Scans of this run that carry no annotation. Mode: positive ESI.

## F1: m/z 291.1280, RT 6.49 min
dominant: 219.093,134.115,133.110,123.077,121.068,119.087,107.084,105.071,91.054
major: 217.080,207.151,185.134,179.934,178.139,178.100,176.120,175.055,173.131,172.123,171.122,159.116,153.069,133.101,133.036,121.099,107.092,93.072,81.069

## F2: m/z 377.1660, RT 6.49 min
dominant: 359.188,319.157,289.182,275.168,112.116
major: 360.296,337.196,336.192,319.198,319.186,318.303,315.196,289.202,251.128,250.160,249.177,249.109,234.186,233.126,213.203,193.080,191.071,162.112,159.124,142.128,135.078,112.111,107.087

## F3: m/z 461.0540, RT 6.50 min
dominant: 265.108
major: 207.067
minor: 266.111

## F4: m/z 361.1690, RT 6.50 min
dominant: 361.165,343.196
major: 344.226,334.205,303.166,303.152,301.230,300.203,280.228,279.212,279.145,274.185,262.187,259.171,233.115,219.150,217.093,210.094,207.065,205.129,175.076,149.029,149.022,147.081,135.079,129.072,123.079,121.031

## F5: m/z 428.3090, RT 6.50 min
dominant: 242.213,142.123
major: 314.229
minor: 411.227,410.321,387.193,347.236,347.147,346.218,330.211,314.244,296.227,296.099,252.152,145.072,145.057,143.128,126.133,120.095,119.087,112.122,112.114,100.117,83.086,58.065

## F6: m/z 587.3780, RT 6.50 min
dominant: 147.104,133.086,103.078,103.073,89.064,89.058
major: 570.366,570.310,569.395,569.355,501.097,456.229,420.180,404.148,402.269,363.931,353.075,349.128,331.201,315.241,207.065,184.078,161.113,148.108,131.073,120.078,112.114,101.060

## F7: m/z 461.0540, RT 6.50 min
dominant: 265.108
major: 207.066
minor: 266.114,149.025

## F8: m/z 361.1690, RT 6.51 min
dominant: 343.195,301.228,279.203,207.068,149.022,114.092
major: 349.160,344.193,321.156,304.158,303.154,302.230,301.239,280.134,279.216,279.186,262.180,233.164,233.112,219.151,217.083,204.073,153.095,147.084,146.101,135.088,121.032,112.112

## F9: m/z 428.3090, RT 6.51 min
dominant: 242.210,142.124
major: 314.239,112.113
minor: 428.313,411.271,411.231,411.173,410.303,398.721,392.696,388.180,387.180,346.216,346.153,315.235,314.225,265.180,243.222,224.201,160.079,153.133,149.022,143.127

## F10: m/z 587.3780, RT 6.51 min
dominant: 587.385,207.074,147.102,133.087,89.063
major: 570.398,570.341,570.318,570.292,569.241,557.778,548.784,524.324,489.246,379.194,300.188,282.120,207.059,184.078,182.121,157.056,148.113,147.113,117.089,112.109,103.077,101.061,87.047

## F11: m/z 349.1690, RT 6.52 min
dominant: 331.188,221.117
major: 291.168,291.152,222.112
minor: 332.204,332.190,331.210,303.203,291.119,289.137,287.197,275.164,275.153,269.158,261.185,261.148,260.177,259.178,256.097,250.110,229.163,211.097,199.123,177.127,177.088,123.079,109.104

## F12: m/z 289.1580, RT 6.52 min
dominant: 272.207,271.220,162.061,161.110,145.106,131.086,121.100,117.065
major: 289.157,271.190,230.168,230.156,213.093,189.123,183.122,165.033,161.097,159.115,158.097,147.115,145.096,134.096,133.098,122.104,122.068,108.083,105.077,95.048

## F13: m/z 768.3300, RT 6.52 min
dominant: 269.094
major: 768.336,560.254,515.230
minor: 750.321,561.253,516.252,516.233,416.159,398.150,270.097

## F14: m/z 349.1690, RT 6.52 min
dominant: 331.190,221.113
major: 349.164,291.157
minor: 332.190,309.174,309.146,289.148,287.199,277.152,273.142,261.166,256.099,249.200,241.160,223.096,222.114,221.066,207.135,202.142,196.138,191.097,181.138,173.105,119.054,112.111,83.086,81.070

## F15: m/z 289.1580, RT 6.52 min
dominant: 272.248,261.122,244.211,208.166,203.152,173.097,171.115,162.097,161.095,151.082,135.077,134.094,123.083,111.082,103.057,95.084
major: 254.133,230.192,208.098,192.090,165.076,159.127,156.085,155.089,145.104,145.069,145.008,117.077

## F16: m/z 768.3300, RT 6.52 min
dominant: 269.093
major: 768.339,560.250,515.228
minor: 516.228,515.247,416.155,270.095,251.088

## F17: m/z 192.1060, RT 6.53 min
dominant: 119.049,91.055
major: 151.054,149.027
minor: 178.070,165.071,145.094,135.124,123.122,122.065,121.031,121.025,120.058,119.096,109.105,93.070,92.057

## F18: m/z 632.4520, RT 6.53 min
dominant: 615.391,614.382,614.345,560.768,554.823,535.151,532.247,527.699,493.248,468.288,441.273,407.169,403.268,372.204,361.262,334.098,333.140,319.132,311.130,284.226,280.114,177.108,137.134,137.063,117.079,112.113,95.085,87.047

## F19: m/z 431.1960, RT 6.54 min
dominant: 331.172
minor: 349.212,345.204,332.178,319.252,287.143,273.133,259.151,229.103,149.026,123.083,112.113

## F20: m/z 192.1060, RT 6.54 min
dominant: 119.051,91.055
major: 151.055
minor: 178.087,165.069,164.071,163.116,152.054,151.115,150.090,149.087,148.073,132.077,121.030,121.023,119.089,109.063,107.088,107.082,105.072,95.052,94.071,92.064,72.052,65.040

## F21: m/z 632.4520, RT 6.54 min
dominant: 619.172,615.400,615.311,591.178,430.211,428.304,417.770,353.112,346.182,206.140,112.114
major: 614.277,597.353,586.960,575.228,569.291,567.550,563.794,506.191,495.546,391.218,362.223,309.140,243.103,230.166,201.131,166.091,161.115

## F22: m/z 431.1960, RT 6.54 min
dominant: 331.174
major: 431.202
minor: 414.245,413.222,391.210,390.234,373.178,356.193,350.239,350.219,348.240,345.200,332.195,331.223,302.232,273.133,259.170,259.151,259.142,229.104,207.065,112.115,109.100

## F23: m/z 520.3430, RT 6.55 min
dominant: 520.338
minor: 512.268,503.397,503.250,502.349,502.260,502.243,485.783,478.223,477.289,461.305,461.271,460.327,459.195,440.237,433.252,423.302,409.228,407.754,343.122,333.204,303.160,265.101,251.092,207.071,207.060,149.025,105.038

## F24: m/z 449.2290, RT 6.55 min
dominant: 431.250,391.213,149.023,112.113
major: 431.284,431.230,396.666,391.200,389.206,368.187,367.171,367.152,361.231,349.112,333.177,305.177,303.157,253.161,246.228,243.076,234.151,174.086,149.099,149.036,141.099,123.082,107.096,100.111

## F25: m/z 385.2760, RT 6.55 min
dominant: 201.200,100.112
major: 385.274,301.252,285.143,266.222,266.209,265.229,184.176,184.167,166.122
minor: 349.208,304.205,286.178,285.199,284.223,283.243,275.158,265.183,214.125,209.121,207.082,185.118,166.133,138.134,117.139,114.092,107.085

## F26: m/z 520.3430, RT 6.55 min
dominant: 503.275,502.358,502.293,496.898,463.265,462.232,461.209,439.227,436.308,435.047,422.236,419.248,349.129,296.172,265.106,259.149,254.218,252.151,249.110,225.168,207.069,206.094,192.187,143.124,123.089,112.114,112.108,105.033

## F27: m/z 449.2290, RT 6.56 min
dominant: 431.243,391.207,149.024,112.111
major: 432.261,431.272,431.213,390.238,389.228,387.247,367.165,363.252,351.236,347.220,343.197,332.229,329.177,319.199,289.193,263.146,263.127,246.939,240.995,235.142,210.154,147.065,135.081,112.116

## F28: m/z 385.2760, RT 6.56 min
dominant: 266.209,100.112
major: 368.230,345.169,303.206,301.253,295.230,286.141,283.246,283.234,269.098,265.228,263.167,209.119,201.196,185.177,184.180,184.168,179.110,177.108,166.133,166.123,159.090,152.115,138.131,135.086,112.110
minor: 112.124

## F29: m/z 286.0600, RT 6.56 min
dominant: 271.067
major: 270.060,205.171,123.092

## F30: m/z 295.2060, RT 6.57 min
dominant: 114.056
major: 196.135,86.060
minor: 295.210,168.140

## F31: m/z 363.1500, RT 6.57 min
dominant: 303.159
major: 345.203,305.176,305.164,305.142,281.166,275.166,252.183,220.139
minor: 327.203,317.171,306.181,304.160,249.151,233.115,196.171,193.048,182.125,149.136,147.078,145.100,138.125,133.105,123.120,121.099,114.095,112.116,108.087

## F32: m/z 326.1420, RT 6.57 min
dominant: 149.023
minor: 286.165,251.071,248.130,207.100,207.065,185.102,147.081,144.037,137.097,123.083,121.034,121.028,121.022,95.090

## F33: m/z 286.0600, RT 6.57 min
dominant: 271.066,205.170,123.092
major: 270.060
minor: 272.070

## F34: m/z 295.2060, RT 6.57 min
dominant: 114.055
major: 196.134,86.061
minor: 168.140,115.058,83.086

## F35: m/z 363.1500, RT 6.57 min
dominant: 305.175,303.155
major: 323.185,319.190,305.165,276.167,275.160,223.105
minor: 345.217,345.198,327.191,304.162,281.194,281.106,277.181,275.175,223.125,220.180,219.110,209.076,189.166,182.118,181.153,149.024,145.104,135.079,109.066,100.114

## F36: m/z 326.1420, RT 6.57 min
dominant: 149.024
minor: 290.222,286.100,251.073,245.164,240.193,237.074,226.089,207.074,207.063,204.987,197.038,189.132,181.122,181.057,162.077,153.130,149.141,145.102,135.118,133.072,124.117,123.085,121.100,121.030,111.049,107.087,99.082

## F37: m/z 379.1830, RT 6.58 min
dominant: 321.201,291.195
major: 362.201,361.237,361.206,361.188,334.220,317.209,299.205,273.189,251.135,111.003
minor: 361.221,343.196,336.227,321.168,298.235,297.197,279.151,245.202,221.113,203.159,195.102,177.095,176.125,123.082,120.090,111.121

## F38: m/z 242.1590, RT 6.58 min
dominant: 199.137,185.121
major: 213.152,186.128
minor: 227.164,224.110,212.152,200.147,200.138,198.126,186.111,172.112,171.104,170.096,148.025,107.053

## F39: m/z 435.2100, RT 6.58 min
dominant: 418.331,377.200,375.188,347.219,112.112
major: 417.296,417.248,417.222,417.177,378.181,375.212,373.260,362.697,357.209,333.215,301.692,295.159,290.179,276.203,260.162,255.057,235.139,194.122,161.100,135.081,111.076,108.090,105.078

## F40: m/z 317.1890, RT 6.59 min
dominant: 300.204,276.195,272.174,235.178,225.163,112.111,109.073
major: 303.047,236.164,236.146,235.103,227.052,222.139,220.127,219.118,215.099,187.106,174.102,173.131,173.095,161.096,155.088,136.076,133.102,133.071,109.065,108.080,94.073

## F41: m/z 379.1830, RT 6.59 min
dominant: 291.194
major: 379.182,361.195,321.207,317.207,307.184,299.197,273.183,251.123,111.007
minor: 362.204,361.242,361.224,333.213,321.181,321.166,317.221,305.154,300.207,293.710,274.193,251.133,209.116,209.092,207.104,191.121,166.124,123.081

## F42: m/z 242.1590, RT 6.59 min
dominant: 199.137,185.121
major: 184.111,148.025
minor: 227.167,213.154,200.138,198.125,186.128,186.118,172.111,171.108

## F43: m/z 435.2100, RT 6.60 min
dominant: 417.282,377.227,353.180,347.222,291.223,149.032,137.105,115.082,114.093,112.113
major: 418.314,417.258,417.234,417.211,395.160,377.165,376.177,333.218,324.235,277.136,261.114,239.095,236.140,231.144,226.132,200.153,193.081,149.117

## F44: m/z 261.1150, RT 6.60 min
dominant: 171.104,135.087,135.080,133.065,119.084
major: 246.125,204.134,204.094,203.161,191.068,188.153,180.139,175.132,162.093,155.085,151.117,143.088,133.107,131.047,122.056,121.099,119.093,109.066,106.080,105.075,81.073,79.055,71.077

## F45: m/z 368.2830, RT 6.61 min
dominant: 254.213
major: 154.124
minor: 368.281,287.176,286.186,255.222,255.209,172.138,172.131,112.115,109.102,101.060

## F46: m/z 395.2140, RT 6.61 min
dominant: 377.246,377.225,337.203,281.137,193.126,182.160,135.088,112.112
major: 378.229,355.209,346.251,314.180,313.204,313.192,259.150,251.084,221.122,214.084,207.064,187.113,175.107,159.085,151.120,149.137,147.081,133.097,114.090,95.095

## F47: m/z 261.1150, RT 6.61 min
dominant: 232.201,232.107,203.143,173.136,162.094,145.103,122.096,119.084,107.051,105.068,77.043
major: 206.092,199.192,179.154,178.147,175.999,163.087,161.110,157.111,149.099,148.106,139.090,136.096,135.080,132.085,123.081,123.042,117.045

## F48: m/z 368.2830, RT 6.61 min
dominant: 254.210
major: 268.228,255.213,250.216,172.135,109.102
minor: 368.287,323.147,308.189,287.199,287.173,286.185,255.228,251.219,250.229,233.196,201.086,188.114,188.080,183.092,154.126,148.117,134.102,114.092,112.117,112.106,111.117,81.074

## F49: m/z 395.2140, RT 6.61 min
dominant: 395.210
major: 377.221,337.198,333.167,221.111,193.126,112.110
minor: 392.213,368.252,351.258,349.259,319.188,307.191,298.213,277.186,277.157,268.173,249.149,240.127,227.106,219.142,184.142,133.101,123.081,112.124,105.034,101.062,100.116

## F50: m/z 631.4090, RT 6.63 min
dominant: 147.102,133.085,112.116
major: 613.290,590.253,548.743,518.374,516.287,489.247,484.164,468.313,443.276,381.141,368.216,349.175,341.079,281.130,179.095,133.093,103.074,90.072,89.063,89.057
minor: 489.867,478.384,288.133,261.161,207.082

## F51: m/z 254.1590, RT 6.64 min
dominant: 225.154,224.143,210.129
major: 239.170,238.159,211.133,196.110
minor: 226.151,223.140,212.140,197.127,196.126,184.113,172.115,128.065

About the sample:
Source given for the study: cover crops
Preparation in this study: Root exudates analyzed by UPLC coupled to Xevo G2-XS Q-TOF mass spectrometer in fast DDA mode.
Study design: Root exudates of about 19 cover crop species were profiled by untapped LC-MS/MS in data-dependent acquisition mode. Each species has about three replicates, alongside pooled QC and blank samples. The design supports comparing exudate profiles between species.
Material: root exudate
Title: CoverCrop RootExudates LCMS/MS DDA
